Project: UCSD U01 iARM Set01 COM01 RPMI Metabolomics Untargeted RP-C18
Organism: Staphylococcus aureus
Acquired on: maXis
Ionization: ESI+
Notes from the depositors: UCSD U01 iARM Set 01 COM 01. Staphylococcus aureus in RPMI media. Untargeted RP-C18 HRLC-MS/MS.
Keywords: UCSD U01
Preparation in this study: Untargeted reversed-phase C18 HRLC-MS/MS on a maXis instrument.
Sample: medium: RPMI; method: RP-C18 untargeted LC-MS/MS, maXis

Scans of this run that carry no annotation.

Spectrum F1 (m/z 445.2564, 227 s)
70.0732|20
71.0774|3
72.0884|7
91.0616|2
110.0787|2
119.0597|3
120.0888|10
127.0942|17
136.0833|100
137.0856|9
155.0891|34
156.0918|2
183.1571|5
217.1420|44
218.1460|8
229.1631|69
230.1649|9
233.1390|3
235.1518|24
236.1583|6
245.1368|31
246.1425|5
252.1444|4
261.1330|3
263.1490|9
270.1563|2
286.1848|19
287.1901|4
302.1586|6
360.2046|3
371.2195|3
383.2406|16
384.2443|3
399.2146|13
400.2177|3
408.2045|3

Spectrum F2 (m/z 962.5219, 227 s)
217.1423|17
227.1113|30
229.1633|7
244.1382|4
245.1375|19
268.1748|15
298.1854|6
322.1870|7
326.1815|52
327.1842|9
383.2402|6
387.2503|8
415.2451|9
445.2581|6
471.2354|22
472.2390|5
473.2515|15
496.2887|4
542.3110|6
548.2855|100
549.2886|29
550.2913|6
570.3068|25
571.3077|8
641.3444|10
695.3553|4
717.3779|8
740.4156|27
741.4190|11
792.4122|79
793.4146|37
794.4178|10
863.4510|5
887.4874|10
888.4907|6
962.5221|82

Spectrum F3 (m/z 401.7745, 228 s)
70.0735|22
86.1021|8
98.0693|4
110.0786|42
111.0821|4
116.0804|6
136.0864|5
138.0717|7
144.1104|5
166.0688|42
167.1252|6
178.1416|10
183.1585|15
190.1400|5
197.1378|5
211.1536|10
221.1058|4
223.1631|29
224.1682|8
229.1629|38
230.1653|9
233.1482|13
234.1321|30
235.1373|5
243.1461|10
249.1041|4
251.1589|100
252.1591|13
257.1526|5
261.1431|22
279.1537|10
346.2357|5
364.2453|33
365.2484|12
376.2093|22
377.2096|7

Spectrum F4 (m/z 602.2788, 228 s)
70.0729|25
86.1035|5
110.0782|7
116.0787|24
120.0881|8
136.0832|13
155.0905|7
167.0897|16
183.1576|12
211.1511|6
212.1107|6
217.1421|100
218.1437|16
223.1629|7
227.1125|9
229.1629|18
230.1224|9
235.1528|8
243.0894|10
244.1398|5
245.1366|42
246.1409|8
257.1039|7
263.1468|15
264.1483|4
329.1913|16
330.1777|5
337.2314|12
338.2372|6
340.1429|39
341.1468|7
360.2026|21
361.2055|4
365.2297|10
459.2198|9
487.2049|4

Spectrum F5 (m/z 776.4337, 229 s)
70.0724|8
120.0868|4
148.0659|4
169.1393|5
197.1345|9
209.0986|4
217.1392|4
229.1608|8
230.1195|21
244.1345|5
245.1194|100
246.1220|13
296.2032|16
298.1817|5
331.1668|13
342.1880|8
355.1677|6
395.2721|9
397.2503|7
427.2776|4
455.2731|12
456.2756|4
472.2989|5
486.2777|4
496.3217|5
527.2899|5
555.3350|5
583.3313|34
584.3355|12
608.3486|6
626.3596|10
627.3619|4
707.4142|10
708.4176|5
725.4268|19
726.4307|9

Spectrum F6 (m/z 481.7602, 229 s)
70.0722|21
72.0877|7
86.1042|7
103.0594|5
110.0779|28
116.0772|8
120.0870|100
121.0900|9
129.1079|7
143.1236|9
169.1025|6
171.1158|5
183.1553|16
199.1129|20
201.1263|6
211.1483|14
217.1406|34
223.1142|15
223.1601|4
227.1084|45
228.1129|6
229.1584|20
230.1658|4
233.1441|5
244.1368|8
245.1340|19
246.1360|6
251.1580|15
252.1565|5
268.1721|7
298.1849|10
326.1760|17
374.1797|5
379.2540|4
407.2505|6
471.2321|14

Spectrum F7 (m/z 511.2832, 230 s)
70.0716|49
72.0880|10
86.1036|12
110.0781|9
116.0775|23
120.0867|36
126.0610|16
167.1241|8
171.1540|38
181.1036|9
183.1548|13
195.1187|18
199.1504|8
209.0976|12
211.1480|9
217.1384|34
218.1424|8
227.1106|11
229.1593|15
233.1723|9
239.1450|9
245.1209|100
246.1251|10
255.1413|16
283.1342|70
284.1373|10
342.1875|48
343.1914|12
358.2198|14
375.2495|8
427.2750|18
455.2726|42
456.2755|12
472.2979|13
473.2998|7
486.2784|9

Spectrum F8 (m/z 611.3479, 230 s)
70.0717|14
86.1019|6
116.0753|5
120.0852|9
148.0646|5
169.1377|17
181.1008|4
195.1167|6
197.1313|31
201.1266|9
209.0961|6
212.1057|5
217.1364|7
227.1064|4
229.1579|5
245.1166|100
246.1198|12
295.1912|5
296.1996|30
297.2022|6
342.1841|21
343.1850|4
355.1637|6
358.2138|4
393.2512|5
395.2662|15
396.2687|4
427.2711|8
455.2676|18
456.2687|6
472.2937|6
486.2708|4
492.3193|9
555.3304|6
583.3240|22
584.3273|9

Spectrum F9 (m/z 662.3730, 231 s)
70.0711|9
86.1019|6
101.0759|4
120.0858|5
148.0648|4
169.1378|5
181.1002|4
197.1321|7
199.1115|8
209.0951|6
217.1373|4
229.1567|7
244.1324|5
245.1167|100
246.1205|12
296.1995|6
297.1910|5
298.1790|21
342.1835|14
345.7152|3
355.1641|6
369.2526|6
395.2687|4
397.2462|24
398.2508|6
427.2711|5
455.2668|14
456.2702|4
468.3192|4
472.2935|5
496.3146|21
497.3153|7
555.3298|5
583.3240|19
584.3284|7
593.3650|5

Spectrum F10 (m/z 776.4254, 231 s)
70.0715|8
120.0844|4
169.1373|7
183.1532|5
197.1322|12
209.0956|5
211.1472|5
215.1423|6
217.1372|4
229.1582|15
230.1167|23
244.1319|9
245.1163|100
246.1202|10
296.1980|16
298.1786|5
331.1641|13
342.1835|11
355.1623|7
395.2664|8
397.2450|6
427.2718|5
455.2673|12
472.2897|8
486.2724|4
496.3137|6
527.2819|6
555.3318|5
583.3256|33
584.3286|11
608.3386|6
626.3508|8
707.4089|9
708.4099|5
725.4207|19
726.4189|8

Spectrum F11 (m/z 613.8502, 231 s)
70.0711|13
86.1018|7
101.0763|5
120.0856|10
148.0649|5
169.1373|17
181.1008|5
183.1526|4
195.1161|6
197.1323|34
201.1273|5
209.0955|6
217.1371|6
229.1579|7
245.1163|100
246.1194|13
255.1157|4
295.1915|4
296.1991|30
297.2018|5
342.1837|22
343.1850|5
355.1644|6
358.2142|4
367.2726|4
393.2495|4
395.2684|14
396.2685|4
427.2717|9
455.2661|17
456.2715|6
472.2945|6
492.3200|9
555.3304|5
583.3240|19
584.3277|8

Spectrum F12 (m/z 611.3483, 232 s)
70.0714|18
86.1023|9
101.0763|5
120.0854|11
136.0798|5
169.1373|16
171.1529|4
183.1527|5
195.1161|6
197.1317|29
198.1351|5
201.1271|5
209.0961|5
211.1469|6
217.1373|8
227.1053|5
229.1580|9
245.1165|100
246.1206|15
295.1911|5
296.1995|29
297.2026|5
342.1831|18
343.1865|5
355.1632|5
358.2157|6
393.2505|5
395.2669|14
427.2714|7
455.2673|18
456.2690|6
472.2930|6
492.3182|9
555.3278|4
583.3238|18
584.3264|8

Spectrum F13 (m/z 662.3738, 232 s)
70.0715|19
86.1023|10
110.0758|6
116.0747|6
120.0857|10
147.0812|9
169.1368|7
183.1531|11
197.1320|13
199.1103|10
211.1492|11
217.1354|9
223.1601|4
226.1214|5
227.1066|10
229.1576|23
230.1168|11
244.1321|43
245.1168|100
246.1216|10
251.1540|8
296.1983|6
298.1797|22
310.2122|5
342.1835|16
344.1873|5
355.1611|5
397.2457|22
427.2729|5
455.2662|13
472.2919|7
496.3131|20
497.3173|5
583.3262|22
584.3270|8
593.3628|5

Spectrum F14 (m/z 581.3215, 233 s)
70.0714|30
86.1016|19
110.0768|12
116.0758|18
120.0848|15
129.1059|6
136.0798|9
155.0872|8
169.1375|9
182.0488|16
183.1541|33
185.0947|6
197.1335|9
211.1487|27
215.1417|13
217.1362|9
223.1576|13
226.1225|14
229.1581|100
230.1163|11
230.1613|11
243.1373|7
244.1329|7
245.1190|18
251.1523|16
263.0729|10
279.1492|7
284.1269|8
325.1892|7
326.2081|12
339.2056|6
378.1677|7
439.2844|7
461.2903|9
468.2447|8
567.3137|7

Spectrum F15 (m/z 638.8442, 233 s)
70.0725|24
86.1013|18
110.0756|24
116.0743|14
120.0839|13
129.1071|13
136.0797|15
155.0861|11
169.1365|8
178.1361|8
183.1531|36
203.1048|16
211.1476|27
212.1041|12
213.0896|10
215.1419|8
217.1366|14
226.1225|13
227.1072|15
229.1590|100
230.1190|15
230.1601|19
233.1308|11
235.1207|8
244.1326|29
245.1188|24
251.1504|9
263.1436|8
266.1232|8
284.1286|9
326.2072|12
337.2259|10
342.1850|8
363.1794|8
365.2171|12
583.3239|10

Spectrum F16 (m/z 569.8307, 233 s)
70.0715|33
72.0871|18
86.1024|35
120.0859|41
167.1215|10
169.1379|11
171.1535|30
183.1535|25
185.1687|40
195.1163|15
197.1320|12
199.1105|25
209.0961|11
211.1480|20
212.1058|12
213.1630|30
217.1360|33
227.1067|38
229.1576|57
230.1170|17
230.1607|14
243.1350|17
245.1189|100
246.1200|18
342.1840|53
343.1857|13
358.2037|25
359.2102|11
375.2407|10
427.2720|30
455.2662|59
456.2712|18
472.2916|24
486.2727|10
555.3284|18
566.2938|10

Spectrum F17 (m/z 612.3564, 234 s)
70.0713|23
72.0869|10
86.1024|11
120.0853|24
169.1372|14
171.1533|79
172.1561|9
195.1167|12
197.1322|21
199.1119|43
199.1478|100
200.1504|13
209.0952|8
217.1365|22
227.1063|54
229.1213|25
245.1222|42
247.1322|11
296.1992|13
298.2150|13
314.1888|8
326.1744|10
342.1838|49
343.1871|13
344.1839|83
345.1882|16
358.2132|16
395.2668|8
427.2725|23
455.2670|47
456.2711|14
472.2934|21
486.2695|12
555.3311|17
583.3256|72
584.3279|33

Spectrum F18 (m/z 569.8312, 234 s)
70.0717|47
86.1015|28
101.0766|12
110.0762|11
120.0850|30
126.0596|12
171.1536|33
183.1532|23
185.1680|40
195.1157|17
199.1113|28
199.1474|14
211.1473|14
213.1630|37
217.1363|36
226.1224|17
227.1061|35
229.1579|69
230.1161|13
243.1369|18
244.1338|14
245.1198|100
246.1236|12
292.1704|12
340.1904|13
342.1834|60
343.1863|20
344.1818|12
358.2049|37
359.2091|15
427.2722|31
455.2679|66
456.2677|20
472.2929|29
486.2755|13
555.3310|18

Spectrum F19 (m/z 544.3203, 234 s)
70.0712|49
86.1022|30
110.0767|83
116.0751|76
120.0858|25
127.0916|72
128.0940|9
155.0867|100
156.0882|14
183.1528|42
184.1568|9
195.1550|13
197.1316|9
211.1488|34
217.1368|30
223.1563|21
227.1034|11
229.1588|68
233.1415|10
245.1335|19
247.1594|9
251.1528|36
252.1565|10
261.1411|10
279.1491|36
287.1433|10
302.1551|17
326.2087|11
348.2069|41
392.2308|29
393.2321|12
430.2428|9
461.2893|40
484.2883|9
495.2794|12
512.2966|12

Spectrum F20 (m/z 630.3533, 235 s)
70.0716|21
86.1016|8
110.0758|16
116.0765|6
120.0842|6
129.1072|4
136.0821|4
147.0801|5
155.0855|4
183.1537|22
187.1112|24
188.1113|4
211.1484|17
215.1050|8
215.1431|7
217.1384|10
227.1114|10
229.1580|100
230.1170|5
230.1616|13
231.1242|5
244.1341|16
245.1211|12
251.1535|6
255.1137|19
283.1092|11
284.1202|6
326.1736|4
326.2097|6
342.1824|5
344.1852|6
365.2219|4
380.1643|5
427.2684|4
455.2638|7
583.3235|7

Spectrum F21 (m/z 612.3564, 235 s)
70.0715|22
72.0873|14
86.1018|10
120.0848|23
169.1373|11
171.1530|79
172.1566|10
195.1157|15
197.1320|15
199.1117|39
199.1476|100
200.1511|14
209.0965|8
217.1365|25
227.1060|56
229.1209|25
229.1581|11
245.1281|35
247.1328|11
296.2006|10
298.2144|12
326.1741|13
342.1830|42
343.1861|10
344.1850|81
345.1867|18
358.2139|15
395.2665|10
427.2708|19
455.2655|41
456.2697|13
472.2927|20
486.2718|11
555.3312|17
583.3247|66
584.3246|25

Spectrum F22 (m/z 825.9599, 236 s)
169.1372|6
197.1320|13
199.1113|18
227.1059|35
229.1220|12
229.1579|6
230.1172|27
244.1320|11
245.1298|7
247.1317|8
296.1993|22
298.1784|7
331.1632|20
342.1832|12
344.1839|100
345.1868|19
395.2670|13
397.2449|9
430.2316|6
454.2298|6
455.2656|15
472.2923|7
486.2720|6
496.3130|8
527.2828|7
555.3286|7
583.3246|50
584.3270|19
608.3403|8
626.3504|19
627.3553|7
682.3904|6
707.4092|19
708.4081|9
725.4193|40
726.4229|17

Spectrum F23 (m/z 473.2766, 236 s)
70.0727|9
86.1012|2
91.0597|8
106.0704|4
110.0763|5
116.0749|3
118.0690|25
119.0746|4
120.0828|2
132.0818|2
145.1044|9
146.0656|2
164.0773|3
169.1371|5
174.1315|90
175.0872|3
175.1342|14
183.1565|3
197.1299|3
203.1561|3
215.1221|57
215.1398|53
216.1218|7
216.1422|6
229.1598|9
231.1521|100
232.1555|20
233.1528|3
243.1151|11
244.1283|3
259.1466|53
260.1494|9
261.1298|3
360.1931|56
361.1976|11
473.2764|9

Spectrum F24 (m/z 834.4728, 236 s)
70.0716|7
169.1371|8
197.1312|12
199.1112|14
227.1055|33
229.1214|9
229.1572|10
230.1164|32
244.1319|32
245.1203|13
247.1304|7
296.1994|25
298.1772|7
326.2082|7
331.1631|19
342.1830|10
344.1835|100
345.1868|17
395.2679|13
397.2459|9
430.2317|6
455.2659|14
472.2906|7
496.3130|9
527.2836|10
555.3322|6
583.3243|45
584.3276|16
608.3423|7
626.3513|18
627.3511|6
682.3931|6
707.4101|16
708.4067|9
725.4186|43
726.4237|17

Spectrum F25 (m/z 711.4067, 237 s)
70.0717|11
86.1020|7
101.0759|5
120.0854|6
171.1163|5
197.1318|9
199.1113|41
227.1059|50
228.1088|6
229.1216|22
229.1582|5
245.1208|12
247.1319|11
296.1992|10
297.1925|7
298.1794|32
299.1817|5
326.1733|7
342.1832|18
344.1838|100
345.1866|20
369.2520|7
395.2658|5
397.2465|37
398.2504|9
427.2721|7
454.2298|7
455.2669|20
468.3207|5
472.2927|8
496.3141|36
497.3178|10
555.3305|8
583.3246|36
584.3288|15
593.3658|7

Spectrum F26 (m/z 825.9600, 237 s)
70.0712|8
169.1375|8
197.1326|15
199.1113|19
227.1059|36
229.1212|13
229.1575|9
230.1165|30
244.1319|17
245.1273|8
247.1317|9
296.1993|27
298.1785|8
331.1642|21
342.1833|12
344.1837|100
345.1866|18
395.2672|14
397.2474|10
430.2312|6
454.2330|8
455.2656|16
472.2939|8
486.2745|6
496.3149|9
527.2834|8
555.3306|8
583.3250|53
584.3287|17
608.3422|8
626.3522|16
682.3931|6
707.4081|18
708.4073|7
725.4200|35
726.4229|16

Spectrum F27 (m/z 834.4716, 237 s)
70.0711|10
120.0856|8
169.1371|10
183.1538|8
197.1331|14
199.1107|17
211.1480|8
215.1423|8
217.1359|8
227.1058|35
229.1205|14
229.1575|26
230.1164|36
244.1324|38
245.1174|44
247.1329|8
296.1990|24
298.1779|8
326.2097|16
331.1637|21
342.1831|11
344.1841|100
345.1874|21
395.2667|14
397.2492|8
455.2662|16
472.2933|9
496.3120|9
527.2866|9
583.3245|57
584.3279|17
608.3420|7
626.3469|14
707.4071|15
725.4197|32
726.4232|14

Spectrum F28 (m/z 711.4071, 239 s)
70.0714|12
86.1017|11
120.0854|8
183.1162|6
197.1320|10
199.1113|44
227.1060|53
229.1215|24
229.1577|15
230.1190|6
245.1208|11
247.1321|12
296.1989|10
297.1920|8
298.1798|31
326.1740|9
342.1836|21
344.1836|100
345.1876|18
345.7159|7
369.2513|8
395.2689|7
397.2466|39
398.2488|8
427.2719|9
454.2300|6
455.2666|19
456.2717|6
468.3215|7
472.2920|7
496.3143|33
497.3166|10
555.3278|9
583.3254|36
584.3276|15
593.3660|8

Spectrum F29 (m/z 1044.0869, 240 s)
148.0650|3
200.1438|4
209.0949|3
228.1367|2
245.1163|100
246.1196|11
308.1990|4
314.1881|2
342.1838|8
355.1628|7
356.1487|4
373.1736|8
409.2452|3
427.2722|3
455.2665|11
456.2704|3
472.2929|6
486.2680|3
537.3038|3
555.3300|5
583.3245|37
584.3278|11
585.3310|2
638.3521|8
639.3533|3
682.3921|3
764.4306|2
827.4298|43
828.4330|18
829.4367|5
865.4775|7
866.4797|3
926.4988|4
933.5403|4
1032.6083|10
1033.6124|5

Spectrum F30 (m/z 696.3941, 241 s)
70.0721|12
86.1020|8
120.0848|11
141.1072|6
155.1221|9
169.1366|5
183.1159|7
183.1529|7
195.1176|9
197.1319|7
200.1433|47
201.1456|6
215.1421|7
217.1360|9
228.1370|14
229.1578|11
245.1169|100
246.1203|12
308.1992|8
314.1866|6
342.1828|22
343.1864|5
355.1635|6
409.2454|9
427.2736|9
455.2657|17
456.2691|6
472.2905|9
486.2719|6
537.3046|8
555.3298|7
583.3249|35
584.3284|10
620.3415|6
638.3506|20
639.3505|5

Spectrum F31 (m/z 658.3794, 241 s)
70.0708|27
86.1017|7
101.0753|7
120.0852|16
169.1382|13
183.1529|12
195.1175|13
197.1321|23
199.1119|15
209.0963|6
211.1471|12
217.1362|12
227.1061|24
229.1220|10
229.1572|21
245.1168|100
246.1220|11
294.1862|7
296.1985|20
308.1998|11
314.1897|6
342.1835|35
343.1876|10
344.1848|39
358.2136|8
395.2693|11
427.2728|15
455.2679|31
456.2682|7
472.2928|10
486.2702|11
537.3019|9
555.3258|7
583.3247|41
584.3248|15
638.3562|10

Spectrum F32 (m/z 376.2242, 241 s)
70.0714|6
86.1022|9
106.0698|30
118.0677|10
120.0849|7
136.0825|6
145.1058|6
147.1153|5
167.0854|6
174.1315|100
175.1351|17
185.0918|5
217.1366|24
218.1386|5
231.1524|32
244.1635|5
259.1467|8
263.1427|38
376.2273|8

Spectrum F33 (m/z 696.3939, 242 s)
70.0718|14
86.1019|12
120.0857|11
141.1064|6
155.1215|11
169.1376|5
183.1168|9
183.1523|8
195.1156|11
197.1311|7
200.1430|51
211.1477|5
215.1419|7
217.1365|10
228.1369|12
229.1577|14
245.1169|100
246.1213|13
308.1996|7
314.1890|5
342.1823|31
355.1630|8
358.2127|6
409.2466|10
427.2729|9
455.2657|17
456.2689|8
472.2935|13
486.2711|7
537.3052|8
555.3259|5
583.3239|35
584.3283|14
620.3409|8
638.3517|20
639.3542|6

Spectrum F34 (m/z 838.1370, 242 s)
70.0718|4
120.0850|4
169.1372|3
173.1318|4
197.1321|6
226.1221|9
229.1583|4
230.1166|5
245.1163|100
246.1193|12
296.2000|6
340.1641|13
342.1835|13
344.1841|5
355.1621|5
425.2529|4
427.2732|5
453.2460|14
455.2662|14
472.2928|6
486.2725|4
537.3040|5
540.2781|4
555.3312|5
583.3248|34
584.3288|13
620.3419|4
635.3525|5
636.3427|4
638.3515|11
639.3532|4
653.3616|16
654.3668|6
682.3933|4
827.4298|16
828.4314|7

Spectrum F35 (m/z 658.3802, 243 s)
70.0716|20
86.1035|7
101.0766|5
120.0860|12
155.0873|5
169.1364|13
183.1528|11
195.1165|9
197.1318|13
199.1126|6
209.0969|6
211.1466|7
217.1370|14
227.1060|14
229.1583|19
244.1346|5
245.1172|100
246.1198|12
267.1344|6
296.1988|8
308.2002|7
314.1870|5
342.1832|24
343.1869|6
344.1836|17
358.2151|6
395.2636|5
427.2718|9
455.2669|23
456.2700|7
472.2940|9
486.2722|8
555.3304|10
583.3253|34
584.3276|11
638.3503|7

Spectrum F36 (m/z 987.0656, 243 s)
70.0714|3
148.0646|4
209.0966|3
211.1460|3
227.1056|2
229.1576|8
230.1177|3
244.1326|3
245.1162|100
246.1192|11
314.1880|3
342.1830|11
343.1866|3
344.1835|5
355.1632|7
356.1469|5
373.1731|6
427.2698|4
455.2668|12
456.2705|3
472.2928|7
486.2683|4
549.2643|3
555.3309|3
573.3512|2
583.3248|39
584.3292|12
585.3314|2
638.3524|4
682.3922|3
751.4356|8
752.4389|3
827.4291|26
828.4329|12
829.4352|3
926.4935|2

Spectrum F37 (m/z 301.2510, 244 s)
71.0914|8
84.0863|100
85.0903|8
85.1082|5
95.0919|5
129.1070|36
130.0902|71
147.1170|27
301.2502|7

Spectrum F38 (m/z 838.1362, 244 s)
70.0714|7
120.0857|4
169.1376|5
197.1322|6
226.1217|9
227.1076|4
229.1578|8
230.1179|6
244.1322|4
245.1162|100
246.1189|13
296.1988|6
340.1640|14
342.1823|14
344.1832|8
355.1623|4
425.2533|4
427.2701|5
453.2462|14
454.2447|5
455.2661|16
472.2920|8
486.2718|5
537.3035|6
555.3302|5
583.3244|35
584.3269|13
620.3430|4
635.3506|4
638.3522|10
653.3619|15
654.3648|6
821.4171|5
827.4272|15
828.4304|7
834.4734|4

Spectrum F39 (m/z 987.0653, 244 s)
70.0716|3
148.0643|5
209.0970|3
211.1459|3
227.1045|2
229.1581|6
230.1162|3
244.1326|3
245.1164|100
246.1201|12
308.1989|2
314.1871|2
342.1821|9
343.1872|3
344.1847|7
355.1616|7
356.1495|3
373.1736|6
427.2704|4
455.2666|12
456.2685|3
472.2933|6
486.2682|4
555.3298|3
583.3245|34
584.3257|11
622.3808|2
638.3529|4
682.3932|3
751.4368|7
752.4386|3
827.4304|25
828.4345|11
829.4337|4
926.4949|3
947.5472|2

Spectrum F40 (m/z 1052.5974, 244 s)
70.0712|3
148.0652|3
200.1429|3
228.1375|3
229.1573|6
230.1166|5
244.1335|3
245.1160|100
246.1196|12
308.1996|4
342.1842|8
344.1845|8
355.1627|5
356.1500|3
373.1738|9
427.2725|3
455.2663|13
456.2697|4
472.2918|6
486.2679|4
555.3289|4
583.3248|44
584.3285|14
585.3289|3
638.3529|6
682.3919|3
827.4288|47
828.4313|20
829.4340|5
865.4769|4
926.4962|4
941.0079|5
941.5151|5
942.0124|3
1032.6079|8
1033.6060|4
